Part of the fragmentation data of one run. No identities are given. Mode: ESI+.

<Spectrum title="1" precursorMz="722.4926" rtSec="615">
<mz>439.2041 440.2051 495.2657 496.2701 497.2716 551.3284 552.3307 553.3314 607.3910 608.3931 609.3970 663.4537 664.4554 685.4355 686.4377</mz>
<I>4 1 19 5 2 22 8 2 15 6 2 7 3 100 5</I>
</Spectrum>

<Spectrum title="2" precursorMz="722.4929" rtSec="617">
<mz>439.2022 495.2625 496.2690 551.3289 552.3329 553.3327 607.3942 608.3957 609.3826 663.4525 685.4352 686.4393</mz>
<I>3 12 4 12 4 1 10 4 1 3 100 5</I>
</Spectrum>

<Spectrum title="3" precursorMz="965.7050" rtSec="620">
<mz>335.2252 525.3544 526.3596 597.3718 685.4580 686.4677 697.4721 725.5013 726.5084 737.4879 749.4905 750.5057 819.5833 837.5867 838.5953 839.5996 877.6136 965.7057</mz>
<I>22 35 18 20 44 23 22 59 26 18 78 30 36 100 61 26 38 40</I>
</Spectrum>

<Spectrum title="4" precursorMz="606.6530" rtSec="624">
<mz>96.0821 267.2675 284.2843 284.3312 285.3379 296.3326 298.3106 313.2993 323.3274 340.3884 352.3912 354.3676 370.3644 378.3616 564.5497 590.6580 604.6671 606.6532</mz>
<I>1 4 2 3 2 4 2 1 5 5 4 1 1 1 1 2 4 100</I>
</Spectrum>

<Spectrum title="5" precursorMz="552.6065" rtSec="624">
<mz>254.2823 267.2685 268.2708 268.2931 272.3081 282.3194 284.3318 296.3283 297.3354 300.3228 310.3472 338.3795 356.3886 357.3910 358.4016 534.5966 550.6251 552.6053</mz>
<I>3 35 5 4 4 8 10 42 8 12 5 7 44 6 4 11 100 75</I>
</Spectrum>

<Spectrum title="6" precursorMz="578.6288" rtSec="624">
<mz>267.2631 270.3141 281.2928 282.2791 282.3144 283.3235 284.3299 296.3333 298.3052 299.3081 300.3251 301.3307 324.3580 326.3771 562.5822 562.6279 576.6349 578.6318</mz>
<I>3 12 5 36 4 4 9 7 4 5 29 7 8 6 4 7 10 100</I>
</Spectrum>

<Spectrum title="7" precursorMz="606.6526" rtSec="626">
<mz>237.1467 267.2657 268.2540 284.3272 296.3240 297.3298 300.3040 323.3320 324.3275 338.3781 340.3914 341.3999 352.3904 354.3644 590.6489 591.6778 604.6462 606.6538</mz>
<I>1 9 2 2 5 2 2 7 2 2 3 2 5 2 3 1 3 100</I>
</Spectrum>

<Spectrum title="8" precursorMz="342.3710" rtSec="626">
<mz>114.1271 170.1872 184.2019 198.2241 199.2310 216.2369 254.2841 255.2899 256.2971 257.2964 272.2923 273.2970 282.3112 298.3487 299.3505 310.3500 324.3689 340.3923</mz>
<I>5 6 5 4 4 4 100 10 10 9 42 7 15 4 8 6 5 23</I>
</Spectrum>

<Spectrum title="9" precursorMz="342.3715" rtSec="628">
<mz>156.1763 170.1888 184.2061 198.2199 226.2470 227.2615 240.2717 254.2842 255.2519 255.2831 256.3018 272.2932 273.2953 282.3168 283.3121 310.3453 340.3917 342.3729</mz>
<I>4 4 8 3 3 3 5 100 3 13 11 49 11 7 4 12 17 10</I>
</Spectrum>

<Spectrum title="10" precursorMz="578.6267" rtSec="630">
<mz>239.2364 267.2689 270.3136 282.2747 282.3118 283.3169 295.2971 296.3006 296.3363 300.3250 314.3116 324.3339 324.3667 326.3714 352.3936 562.6359 576.6461 578.6249</mz>
<I>7 4 12 4 7 4 8 6 4 33 4 5 6 5 4 6 18 100</I>
</Spectrum>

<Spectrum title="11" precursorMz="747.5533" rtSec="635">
<mz>337.2307 367.1866 378.3289 433.3080 434.3107 449.2683 451.3042 492.3226 493.3260 505.3306 506.3295 511.3284 519.3443 524.3148 576.4178 617.4182 729.5402 747.5552</mz>
<I>12 9 7 100 29 6 6 41 7 21 11 7 7 9 10 14 7 25</I>
</Spectrum>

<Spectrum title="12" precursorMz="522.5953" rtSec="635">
<mz>108.0803 239.2321 239.2465 256.2952 267.2637 268.2732 268.3004 270.3157 284.3304 296.3314 297.3355 298.3141 353.3594 370.3695 370.4051 506.5694 520.5855 522.5938</mz>
<I>2 2 2 2 2 2 4 2 4 7 3 2 3 5 2 5 9 100</I>
</Spectrum>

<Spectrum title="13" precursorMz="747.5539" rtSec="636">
<mz>207.1006 307.1712 319.2191 320.2317 338.2339 433.3067 434.3095 435.3103 492.3166 493.3323 505.3256 506.3297 524.3267 599.4053 617.4188 618.4216 729.5443 747.5526</mz>
<I>7 4 4 4 3 100 28 6 11 7 13 3 4 4 50 15 5 25</I>
</Spectrum>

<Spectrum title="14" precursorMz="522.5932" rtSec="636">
<mz>239.2375 254.2830 267.2701 268.3012 270.2766 270.3147 271.3185 284.3336 296.3307 297.3320 336.3640 352.3493 354.3701 356.3965 370.3663 506.5660 520.5771 522.5930</mz>
<I>5 1 3 9 4 4 2 2 5 2 2 6 1 2 2 4 8 100</I>
</Spectrum>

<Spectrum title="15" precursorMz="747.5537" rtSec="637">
<mz>107.0887 207.1007 208.0990 319.2299 393.3274 433.3067 434.3099 435.3139 491.2693 492.3194 505.3286 599.4037 605.4134 617.4135 618.4214 619.4242 729.5486 747.5484</mz>
<I>3 9 3 3 2 100 25 4 2 4 3 4 4 64 23 5 3 17</I>
</Spectrum>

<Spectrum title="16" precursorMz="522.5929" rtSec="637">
<mz>216.1839 239.2310 253.2488 267.2631 268.2976 270.2775 270.3104 282.3140 284.3365 296.3267 300.3209 336.3647 352.3580 354.3759 370.3668 519.2698 520.5806 522.5923</mz>
<I>1 1 2 2 10 5 4 2 5 3 2 3 5 2 4 2 6 100</I>
</Spectrum>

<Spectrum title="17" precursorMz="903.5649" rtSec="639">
<mz>460.2250 461.2253 492.2537 493.2522 505.2245 519.2390 520.2469 521.2487 547.2705 548.2793 575.2621 593.2729 606.2828 607.2871 635.2799 886.5569 887.5630 903.5645</mz>
<I>25 9 21 8 10 30 100 34 10 17 22 13 60 28 14 15 12 71</I>
</Spectrum>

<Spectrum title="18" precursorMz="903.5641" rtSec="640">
<mz>460.2226 461.2307 492.2538 505.2152 519.2372 520.2462 521.2480 548.2772 549.2762 575.2581 593.2687 606.2792 607.2844 608.2949 635.2841 703.3699 886.5671 903.5654</mz>
<I>16 10 23 17 35 100 48 25 11 21 16 94 40 13 12 9 24 78</I>
</Spectrum>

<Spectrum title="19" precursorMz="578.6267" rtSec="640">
<mz>239.2341 267.2712 268.2661 268.2967 270.3106 282.3130 284.3300 295.2944 300.3252 301.3326 323.3365 324.3662 326.3744 328.3681 562.6320 563.6349 576.6409 578.6276</mz>
<I>5 4 4 4 12 9 6 3 43 6 4 4 9 3 4 3 16 100</I>
</Spectrum>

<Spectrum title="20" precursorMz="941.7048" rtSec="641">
<mz>247.1351 335.2174 461.3662 542.3857 684.4938 685.4818 701.4899 713.5040 740.6100 765.5269 766.5375 835.6021 836.6161 837.6158 853.6158 854.6165 855.6107 923.6811</mz>
<I>24 47 22 21 30 22 37 22 21 69 42 76 52 23 100 75 23 20</I>
</Spectrum>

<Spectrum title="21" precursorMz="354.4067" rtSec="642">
<mz>181.1637 184.2130 223.1983 228.2682 244.2552 265.1696 292.1477 338.3705 354.4043</mz>
<I>6 6 8 5 9 6 6 9 100</I>
</Spectrum>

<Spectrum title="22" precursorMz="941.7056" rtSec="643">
<mz>240.0617 335.2162 461.3571 541.3839 611.4588 629.4724 671.4855 683.4907 684.4852 701.4976 724.5215 741.5302 753.5481 765.5193 835.6158 836.6144 853.6184 854.6202</mz>
<I>25 45 38 26 29 33 31 32 24 58 27 48 24 29 34 30 100 72</I>
</Spectrum>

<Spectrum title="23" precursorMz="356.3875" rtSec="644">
<mz>190.1368 226.2588 228.2809 244.2598 254.2893 286.3138 339.3733 354.4064</mz>
<I>5 6 5 6 5 5 6 100</I>
</Spectrum>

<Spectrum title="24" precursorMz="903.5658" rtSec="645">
<mz>473.2367 515.2441 516.2549 519.2364 520.2407 547.2713 548.2654 575.2603 576.2685 577.2913 593.2733 660.2925 661.2249 661.3013 662.3073 663.3054 871.5392 903.5586</mz>
<I>5 24 6 7 6 8 6 57 26 6 6 11 6 100 33 10 6 19</I>
</Spectrum>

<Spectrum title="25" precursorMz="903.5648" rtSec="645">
<mz>459.2154 462.2508 487.2563 515.2487 516.2549 520.2541 548.2719 575.2629 576.2709 577.2781 593.2773 660.3083 661.3032 662.3063 663.3160 871.5654 872.5540 903.5704</mz>
<I>5 6 4 29 8 4 9 64 10 5 6 9 100 31 10 8 4 27</I>
</Spectrum>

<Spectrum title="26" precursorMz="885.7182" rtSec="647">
<mz>240.0609 247.1338 335.2131 377.2638 449.2881 461.3596 462.3565 533.3868 573.4778 630.4814 715.5906 745.6030 769.6637 797.6260 798.6309 867.7222 868.7061 885.7226</mz>
<I>17 27 23 16 23 41 19 15 19 17 19 23 17 100 73 20 22 37</I>
</Spectrum>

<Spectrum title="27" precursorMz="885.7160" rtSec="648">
<mz>240.0611 317.2091 335.2141 449.2872 461.3623 462.3672 551.5114 573.4821 574.4892 611.4724 632.4977 745.5880 797.6263 798.6331 799.6369 867.7107 868.6980 885.7144</mz>
<I>26 33 54 45 51 20 19 29 18 22 23 21 100 93 27 61 31 53</I>
</Spectrum>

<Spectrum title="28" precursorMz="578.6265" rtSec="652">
<mz>239.1687 254.2910 270.3113 282.3177 283.3108 284.3298 295.2933 296.3288 296.3592 300.3259 324.3565 325.3618 326.3839 328.3504 352.3972 562.6290 576.6387 578.6307</mz>
<I>3 6 8 4 6 8 6 9 4 33 4 4 3 3 5 7 5 100</I>
</Spectrum>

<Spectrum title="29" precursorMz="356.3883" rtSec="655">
<mz>99.1176 100.1159 156.1773 202.2144 254.2931 282.3157 283.1176 300.3249 301.3271 302.3396 310.3467 311.3488 312.3565 338.3770 354.4078</mz>
<I>2 2 1 1 1 11 1 100 18 3 5 2 1 1 29</I>
</Spectrum>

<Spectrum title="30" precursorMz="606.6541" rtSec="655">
<mz>95.0874 267.2720 282.3190 284.3306 296.3343 298.3110 323.3285 324.3293 340.3990 352.3923 353.3959 354.3712 370.3652 478.5423 590.6616 604.4998 604.6548 606.6525</mz>
<I>1 5 2 3 3 1 3 2 2 3 2 2 2 1 2 1 2 100</I>
</Spectrum>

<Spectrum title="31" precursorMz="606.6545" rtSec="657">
<mz>267.2637 282.3177 284.3336 295.2968 296.3299 300.3289 323.3299 324.3572 340.3944 352.3942 354.3761 370.3654 547.4051 590.6608 591.6765 604.6142 604.6597 606.6535</mz>
<I>4 2 2 2 2 2 6 1 2 5 1 2 1 2 2 2 5 100</I>
</Spectrum>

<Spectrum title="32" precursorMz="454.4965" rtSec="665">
<mz>142.1581 168.0715 216.2320 226.2455 268.2966 282.3128 284.3283 285.3322 298.3061 300.3258 301.3323 310.3440 312.3596 325.3616 338.3762 340.3931 342.3764 452.5181</mz>
<I>8 7 19 8 8 31 90 12 9 87 10 8 9 8 8 8 9 100</I>
</Spectrum>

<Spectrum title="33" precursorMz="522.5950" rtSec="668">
<mz>128.1044 239.2371 242.2805 256.3023 267.2676 268.3001 269.3093 270.3131 271.3206 272.2925 282.3112 296.3294 300.3220 311.2456 323.3292 370.3639 520.5697 522.5933</mz>
<I>1 5 2 2 1 7 2 7 2 2 1 7 1 1 4 2 5 100</I>
</Spectrum>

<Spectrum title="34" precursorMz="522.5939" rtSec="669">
<mz>228.2689 239.2395 256.3033 267.2681 268.2992 270.3138 271.3206 272.2957 284.3255 296.2435 296.3288 323.3279 338.3817 370.3635 506.5600 519.4189 520.5701 522.5948</mz>
<I>1 3 3 2 7 7 2 2 1 1 2 5 2 3 3 1 5 100</I>
</Spectrum>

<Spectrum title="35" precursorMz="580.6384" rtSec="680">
<mz>239.2363 256.3012 267.2657 268.3005 282.3158 284.3267 295.2946 296.3270 297.3300 300.3248 301.3235 310.3487 324.3593 352.3924 562.6218 577.6450 578.6541 580.6365</mz>
<I>5 5 6 5 13 6 5 7 5 51 8 4 4 9 7 8 100 60</I>
</Spectrum>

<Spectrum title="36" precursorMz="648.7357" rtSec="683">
<mz>97.1027 101.0720 165.0885 295.3106 300.2877 326.3855 328.3525 328.3836 335.1520 340.3606 341.1274 356.3832 370.3328 516.5728 594.8026 646.5991 646.7256 648.7343</mz>
<I>5 5 3 4 3 4 9 3 4 4 3 4 3 4 3 4 11 100</I>
</Spectrum>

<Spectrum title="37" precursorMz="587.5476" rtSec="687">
<mz>133.0021 133.9791 182.0858 264.2704 282.3126 284.3227 312.3623 338.3739 340.3902 352.3875 558.0148 584.6146 586.0201 587.5460</mz>
<I>1 1 1 1 1 1 1 1 1 1 1 1 1 100</I>
</Spectrum>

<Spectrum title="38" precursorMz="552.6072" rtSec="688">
<mz>240.2568 267.2668 272.2963 284.3301 296.3314 297.3316 298.3331 300.3284 324.3549 326.3426 338.3754 339.3837 340.3935 356.3878 357.3900 534.5998 550.6223 552.6052</mz>
<I>3 14 14 11 44 8 3 7 4 3 8 3 8 64 16 4 100 71</I>
</Spectrum>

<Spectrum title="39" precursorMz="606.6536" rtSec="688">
<mz>109.1032 139.0898 267.2665 268.2654 282.3134 284.3259 296.3336 299.3142 310.3041 323.3253 340.3966 352.3604 352.3976 354.3795 604.3822 604.6445 604.6806 606.6542</mz>
<I>2 2 9 2 4 3 4 2 2 6 2 2 4 2 2 3 3 100</I>
</Spectrum>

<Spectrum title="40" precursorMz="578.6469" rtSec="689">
<mz>112.1141 184.1822 254.2901 267.2656 268.2912 270.3176 272.2930 282.3119 284.3218 295.3020 300.3291 301.3336 326.3706 339.3781 352.3924 431.2460 562.6199 576.6412</mz>
<I>15 17 16 22 14 23 18 30 20 20 94 25 38 16 14 16 15 100</I>
</Spectrum>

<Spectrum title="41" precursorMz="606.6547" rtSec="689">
<mz>267.2679 284.3298 296.3285 299.1691 323.3283 324.3228 328.3511 338.3848 340.3855 352.3952 364.4005 520.5868 522.5865 590.6780 603.4357 604.5276 604.6652 606.6564</mz>
<I>5 4 2 1 5 2 1 2 5 4 2 2 2 3 1 1 7 100</I>
</Spectrum>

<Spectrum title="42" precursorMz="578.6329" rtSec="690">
<mz>256.3012 267.2664 268.2771 270.2726 270.3141 284.3353 295.2996 296.3273 300.3243 323.3349 324.3576 326.3793 338.3761 352.3970 562.6255 576.4138 576.6387 578.6278</mz>
<I>4 4 3 4 10 8 6 9 28 5 6 4 5 4 8 4 8 100</I>
</Spectrum>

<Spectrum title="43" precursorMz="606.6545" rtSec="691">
<mz>226.2544 267.2674 282.3091 283.2937 284.3290 296.3310 300.3285 323.3336 324.3409 340.3979 352.3622 352.3942 590.6463 590.7033 603.4503 604.6400 604.6826 606.6559</mz>
<I>1 3 2 1 2 5 3 3 1 1 1 4 2 2 2 3 3 100</I>
</Spectrum>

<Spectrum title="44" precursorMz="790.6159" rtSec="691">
<mz>120.9875 126.0856 301.2142 342.3031 362.2604 372.2533 420.2681 421.2821 551.0164 598.4150 704.5912 722.5415 722.6284 723.4706 723.6306 723.8841 724.6382</mz>
<I>5 4 3 3 3 3 23 7 3 3 3 6 100 3 64 3 17</I>
</Spectrum>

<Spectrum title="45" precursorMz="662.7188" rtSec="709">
<mz>171.1190 233.1158 280.2424 285.0133 301.3462 305.1727 309.3113 326.3764 368.3975 426.4248 466.4770 489.3537 495.2831 638.7473 660.7203 662.7219</mz>
<I>6 7 6 6 5 7 5 6 6 6 6 11 7 6 6 100</I>
</Spectrum>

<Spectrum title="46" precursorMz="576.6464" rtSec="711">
<mz>95.0894 201.0895 267.2729 268.2670 268.9810 270.3168 300.3226 323.3289 324.3624 326.3745 340.3552 352.4023 574.5417 574.6263</mz>
<I>47 25 40 31 24 98 100 70 28 92 32 36 28 58</I>
</Spectrum>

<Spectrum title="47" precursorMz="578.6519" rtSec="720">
<mz>154.1535 268.2677 268.2945 270.3146 295.2998 296.3251 297.3271 300.3267 312.3638 323.3106 324.3176 324.3571 326.3317 326.3796 338.3730 352.3886 576.6429 578.6528</mz>
<I>3 5 4 14 5 12 4 30 4 4 5 7 4 10 7 5 21 100</I>
</Spectrum>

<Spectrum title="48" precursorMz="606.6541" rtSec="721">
<mz>267.2685 268.2711 282.3139 284.3299 296.3349 298.3137 323.3296 324.3336 326.3711 338.3730 340.3896 341.3981 352.3900 353.4057 590.6504 591.6447 604.6418 606.6557</mz>
<I>6 2 3 2 4 2 7 2 2 2 4 2 6 2 3 2 2 100</I>
</Spectrum>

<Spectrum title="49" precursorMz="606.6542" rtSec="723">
<mz>112.0370 151.1601 209.1573 267.2703 268.2788 282.3183 284.3336 285.3334 296.3297 300.3270 314.2650 323.3282 324.3261 326.3775 352.3861 590.6616 604.6591 606.6542</mz>
<I>2 2 1 5 1 3 3 2 6 2 1 10 3 2 5 2 5 100</I>
</Spectrum>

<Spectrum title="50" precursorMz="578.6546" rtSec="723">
<mz>101.0741 125.1351 239.2175 268.3008 270.3143 271.3206 282.3173 285.3414 295.2926 296.3281 300.3224 323.3201 324.3618 326.3829 338.3737 352.3990 576.6416 578.6532</mz>
<I>3 4 3 8 10 3 8 4 7 6 16 3 6 9 3 3 10 100</I>
</Spectrum>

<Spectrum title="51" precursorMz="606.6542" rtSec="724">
<mz>113.0626 137.1304 267.2676 282.3157 284.3338 296.3298 298.3039 323.3324 324.3385 326.3769 338.3792 340.3963 352.3916 356.3871 590.6540 604.6365 604.6830 606.6548</mz>
<I>2 2 8 3 6 5 2 9 2 2 2 3 5 2 3 3 3 100</I>
</Spectrum>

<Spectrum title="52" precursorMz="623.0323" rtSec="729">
<mz>290.9263 329.9570 331.9528 351.9603 373.9618 393.9697 395.9674 413.9777 415.9752 455.9880 457.9850 475.9914 477.9914 540.0050 541.0099 558.0139 620.7041 623.0336</mz>
<I>8 6 14 11 7 30 6 16 17 23 8 19 51 100 11 37 52 89</I>
</Spectrum>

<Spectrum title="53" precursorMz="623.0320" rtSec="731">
<mz>125.9938 287.9490 289.9415 311.9494 331.9537 351.9643 393.9736 413.9748 415.9749 455.9920 457.9790 475.9941 477.9876 540.0059 541.0062 558.0177 620.7065 623.0316</mz>
<I>7 6 8 7 15 6 22 18 9 15 8 23 39 100 14 29 35 83</I>
</Spectrum>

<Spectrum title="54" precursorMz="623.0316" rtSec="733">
<mz>216.9213 226.9536 289.9418 331.9550 351.9567 352.9468 393.9726 413.9754 415.9726 455.9825 475.9934 477.9870 478.9937 540.0056 541.0070 558.0172 620.7018 623.0327</mz>
<I>7 9 6 18 8 6 15 10 16 19 23 38 6 90 11 27 21 100</I>
</Spectrum>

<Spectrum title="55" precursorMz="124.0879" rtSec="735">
<mz>106.0677 107.0598 108.0661 121.0913 122.0957 124.0868</mz>
<I>7 23 8 14 5 100</I>
</Spectrum>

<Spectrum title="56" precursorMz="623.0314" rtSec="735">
<mz>216.9227 226.9501 269.9365 331.9504 351.9622 373.9597 393.9715 395.9644 413.9774 415.9715 455.9873 475.9904 477.9923 540.0060 541.0068 558.0201 620.7031 623.0329</mz>
<I>7 6 8 12 8 6 27 9 12 16 21 24 33 100 9 34 16 84</I>
</Spectrum>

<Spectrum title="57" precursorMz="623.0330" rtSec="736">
<mz>269.9341 329.9551 331.9493 333.9469 351.9579 393.9659 395.9712 413.9758 415.9685 455.9847 475.9917 477.9897 540.0022 541.0048 558.0126 559.0177 620.7061 623.0264</mz>
<I>7 6 18 7 11 22 6 16 15 18 24 35 93 14 33 6 8 100</I>
</Spectrum>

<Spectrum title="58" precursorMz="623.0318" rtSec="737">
<mz>125.9913 269.9377 289.9429 329.9585 331.9529 333.9529 351.9593 393.9701 395.9684 413.9786 415.9720 455.9873 475.9954 477.9884 540.0059 541.0109 558.0177 623.0320</mz>
<I>7 7 7 7 14 6 11 27 7 12 14 20 21 44 100 10 37 89</I>
</Spectrum>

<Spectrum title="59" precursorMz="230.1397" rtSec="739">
<mz>107.0614 109.0524 124.0882 125.0722 125.0907 148.0863 149.0866 150.0757 162.9757 172.0869 179.0803 189.0653 189.1127 190.0975 230.1378</mz>
<I>21 4 29 2 4 29 16 5 3 8 3 3 22 3 100</I>
</Spectrum>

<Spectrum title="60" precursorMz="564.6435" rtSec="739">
<mz>150.1051 158.9638 176.9758 193.0163 226.9559 246.8674 256.3043 266.9667 310.3271 340.4008 357.8852 445.2865 449.2285 548.5622 564.6410</mz>
<I>3 5 2 4 15 3 2 3 3 3 3 2 2 3 100</I>
</Spectrum>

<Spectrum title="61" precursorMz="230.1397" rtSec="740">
<mz>107.0645 111.0969 119.9761 124.0263 124.0873 125.0902 136.1100 145.9608 148.0897 149.0822 150.0831 151.9435 172.0889 173.0950 177.9551 189.1146 228.1150 230.1387</mz>
<I>13 4 5 3 51 6 3 3 19 31 3 3 8 3 3 9 4 100</I>
</Spectrum>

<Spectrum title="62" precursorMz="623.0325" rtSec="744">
<mz>289.9443 331.9540 351.9607 373.9659 393.9709 411.9833 413.9770 415.9717 455.9859 457.9838 475.9933 477.9886 478.9878 540.0058 541.0079 558.0158 559.0221 623.0328</mz>
<I>6 9 9 5 22 5 12 13 18 6 19 39 5 100 10 32 5 99</I>
</Spectrum>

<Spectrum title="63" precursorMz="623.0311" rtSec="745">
<mz>287.9465 289.9430 291.9367 331.9532 351.9604 353.9572 373.9626 393.9708 413.9762 415.9733 455.9881 457.9857 475.9933 477.9895 540.0060 541.0082 558.0177 623.0333</mz>
<I>6 7 6 13 8 6 5 25 15 16 23 7 21 40 100 13 37 94</I>
</Spectrum>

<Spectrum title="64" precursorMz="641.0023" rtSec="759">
<mz>214.9172 250.9319 383.3146 413.9702 460.1394 469.7070 514.8658 515.7133 518.7039 524.7359 540.0057 556.2015 582.0205 583.8171 602.0239 603.0302 604.0276 622.0211</mz>
<I>8 8 8 8 8 11 8 10 8 9 12 7 7 10 100 24 12 15</I>
</Spectrum>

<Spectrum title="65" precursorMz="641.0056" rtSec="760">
<mz>150.9366 250.9400 393.9688 400.3789 483.1785 489.2482 520.0042 521.4131 535.3948 540.0048 547.0416 550.2079 582.8566 590.7321 602.0229 603.0282 622.0168 641.0032</mz>
<I>6 9 8 9 6 7 6 6 6 6 7 6 8 6 100 17 21 8</I>
</Spectrum>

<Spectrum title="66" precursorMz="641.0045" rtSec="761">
<mz>250.9333 339.8456 373.9634 412.2372 449.9139 463.9248 530.7248 539.0181 540.0195 553.3273 562.0226 570.7196 578.3411 602.0214 603.0173 622.0286 637.9663 641.0095</mz>
<I>17 7 4 6 6 6 7 5 8 5 6 5 6 100 15 14 10 9</I>
</Spectrum>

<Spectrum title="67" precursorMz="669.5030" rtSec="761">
<mz>224.8989 230.9077 250.9401 258.9786 404.8614 475.9871 506.2461 538.0187 540.0032 542.7502 552.7307 570.7825 582.0325 602.0209 622.0285 623.0371 631.4913 648.9965</mz>
<I>4 5 5 4 5 5 4 5 9 4 4 5 5 36 100 18 5 6</I>
</Spectrum>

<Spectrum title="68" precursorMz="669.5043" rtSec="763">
<mz>250.9362 350.0222 355.2028 363.8581 443.1638 512.8068 540.0079 542.0132 545.8587 551.6893 582.0099 601.9773 602.0203 622.0372 623.0357 624.0340 639.0041 640.9390</mz>
<I>7 6 5 5 5 5 10 5 5 7 5 9 35 100 21 5 7 6</I>
</Spectrum>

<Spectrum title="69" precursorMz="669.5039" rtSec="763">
<mz>250.9309 267.9451 341.2496 350.8933 486.1795 495.7884 496.1667 499.9946 538.0025 540.0037 547.7159 551.1373 582.0274 600.5698 602.0278 603.0259 622.0248 623.0225</mz>
<I>5 5 5 6 5 5 4 5 6 14 6 6 7 4 48 10 100 30</I>
</Spectrum>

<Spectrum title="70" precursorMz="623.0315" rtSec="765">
<mz>287.9459 289.9435 331.9527 351.9585 353.9557 393.9703 395.9665 413.9752 415.9715 455.9872 457.9818 475.9925 477.9889 478.9899 540.0051 541.0073 558.0154 623.0316</mz>
<I>5 7 12 9 5 22 5 14 13 20 6 24 39 5 100 11 33 88</I>
</Spectrum>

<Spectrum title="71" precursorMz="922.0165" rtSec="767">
<mz>186.9683 258.9889 303.0797 305.2508 434.0532 534.7264 549.9010 594.7349 622.0352 623.0153 634.8810 680.2406 751.2839 757.4393 779.8563 823.5447 883.6906 922.0198</mz>
<I>6 7 5 6 7 6 5 6 33 8 8 5 5 5 5 5 6 100</I>
</Spectrum>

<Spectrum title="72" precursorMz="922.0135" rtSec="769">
<mz>133.9907 224.9449 298.2456 330.9550 580.9478 587.5394 598.7653 600.8467 607.6597 622.0307 623.0325 653.0340 671.9770 726.7794 727.1376 734.9364 789.9846 922.0139</mz>
<I>4 5 5 6 5 6 4 5 5 16 6 5 5 6 4 5 8 100</I>
</Spectrum>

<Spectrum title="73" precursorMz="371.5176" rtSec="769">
<mz>118.9786 168.0033 189.9595 229.9271 245.9329 247.9338 249.9746 265.9427 270.9745 271.9289 274.9274 287.9415 313.9401 331.9672 353.9527 355.9597</mz>
<I>28 23 28 29 26 100 22 22 49 48 28 28 41 30 34 55</I>
</Spectrum>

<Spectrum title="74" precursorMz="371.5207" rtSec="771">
<mz>156.9975 168.0013 185.9528 204.9770 229.9205 247.9331 265.9422 271.9371 280.9782 289.9411 311.9529 313.9481 331.9559 333.9577 338.9434 353.9550 355.9537</mz>
<I>37 25 31 31 27 100 26 67 35 28 28 69 25 26 28 38 42</I>
</Spectrum>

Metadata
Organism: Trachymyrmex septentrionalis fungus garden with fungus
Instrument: maXis
This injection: method: C18 reverse phase, ESI positive, maXis Q-TOF; extract: dichloromethane-methanol 2:1; material: fungus garden; strain: JKS1884
Title: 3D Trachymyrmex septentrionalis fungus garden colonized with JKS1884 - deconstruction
